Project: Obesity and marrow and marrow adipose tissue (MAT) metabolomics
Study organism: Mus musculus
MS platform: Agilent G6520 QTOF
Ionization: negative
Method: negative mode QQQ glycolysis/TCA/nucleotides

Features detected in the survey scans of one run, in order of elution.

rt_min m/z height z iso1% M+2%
22.06 399.103 3.9e2 - - -
22.08 529.529 7.3e2 2 51 -
22.08 398.866 5.2e2 - - -
22.08 156.944 4.8e2 - - -
22.09 673.066 7.4e2 - - -
22.09 550.503 6.1e2 - - -
22.09 520.521 6.0e2 - - -
22.09 571.489 6.0e2 - - -
22.09 473.268 4.9e2 - - -
22.09 851.087 4.6e2 - - -
22.09 425.034 4.0e2 - - -
22.09 813.117 3.6e2 - - -
22.11 652.050 1.0e3 - - -
22.11 315.025 7.7e2 - - -
22.11 890.071 7.1e2 - - -
22.11 336.027 6.8e2 - - -
22.11 485.527 6.7e2 - - -
22.11 524.517 6.7e2 - - -
22.11 816.107 6.5e2 - - -
22.11 580.494 5.0e2 - - -
22.11 848.155 4.5e2 - - -
22.13 408.035 6.1e2 - - -
22.13 259.921 5.4e2 - - -
22.13 492.525 5.3e2 - - -
22.13 254.699 5.3e2 - - -
22.13 806.105 4.2e2 - - -
22.16 338.896 4.4e2 - - -
22.18 504.003 5.5e2 - - -
22.21 778.106 8.0e2 - - -
22.21 337.897 6.2e2 - - -
22.21 395.875 5.2e2 - - -
22.21 289.909 4.4e2 - - -
22.21 505.288 3.8e2 - - -
22.21 473.844 3.2e2 - - -
22.23 798.091 1.1e3 - - -
22.23 371.868 5.8e2 - - -
22.23 536.813 3.6e2 - - -
22.23 800.071 3.6e2 - - -
22.23 476.843 3.2e2 - - -
22.26 430.836 4.6e2 - - -
22.28 490.799 4.6e2 - - -
22.28 309.101 4.1e2 - - -
22.28 365.893 3.4e2 - - -
22.29 456.833 6.2e2 - - -
22.29 910.029 3.4e2 - - -
22.31 473.272 4.3e2 - - -
22.31 313.907 4.3e2 - - -
22.33 398.959 7.7e2 - - -
22.33 325.018 4.4e2 - - -
22.34 746.098 1.1e3 - - -
22.34 380.544 9.5e2 - - -
22.34 657.940 9.3e2 - - -
22.34 443.208 7.9e2 - - -
22.34 605.955 7.1e2 - - -
22.34 485.979 5.9e2 - - -
22.34 790.057 4.2e2 - - -
22.34 503.994 3.4e2 - - -
22.36 675.951 9.9e2 - - -
22.36 479.975 9.7e2 - - -
22.36 281.248 7.7e2 - - -
22.36 788.086 6.9e2 - - -
22.36 599.976 6.9e2 - - -
22.36 435.545 6.5e2 - - -
22.36 451.527 6.4e2 - - -
22.36 417.535 4.9e2 - - -
22.36 605.963 4.7e2 - - -
22.36 249.978 4.2e2 - - -
22.36 786.046 4.2e2 - - -
22.36 477.262 3.2e2 - - -
22.38 412.531 9.1e2 - - -
22.38 445.020 6.3e2 - - -
22.38 275.016 5.5e2 - - -
22.39 412.537 8.5e2 - - -
22.41 322.933 8.0e2 - - -
22.44 338.901 6.3e2 - - -
22.44 515.289 6.2e2 - - -
22.44 456.837 6.0e2 - - -
22.44 594.776 5.3e2 - - -
22.44 476.843 3.9e2 - - -
22.48 284.269 6.6e2 - - -
22.48 530.319 6.3e2 - - -
22.48 418.227 4.8e2 - - -
22.48 449.291 4.4e2 - - -
22.49 470.257 5.1e2 - - -
22.49 229.012 4.2e2 - - -
22.49 309.102 4.2e2 - - -
22.49 160.842 4.1e2 - - -
22.49 529.293 3.7e2 - - -
22.51 383.045 4.6e2 - - -
22.51 440.874 3.9e2 - - -
22.53 832.070 9.8e2 - - -
22.53 776.110 6.9e2 - - -
22.53 360.973 3.6e2 - - -
22.53 499.273 3.4e2 - - -
22.54 372.971 8.1e2 - - -
22.56 294.889 7.8e2 - - -
22.58 59.014 4.8e2 - - -
22.58 473.264 4.4e2 - - -
22.58 635.359 4.4e2 - - -
22.58 446.240 3.8e2 - - -
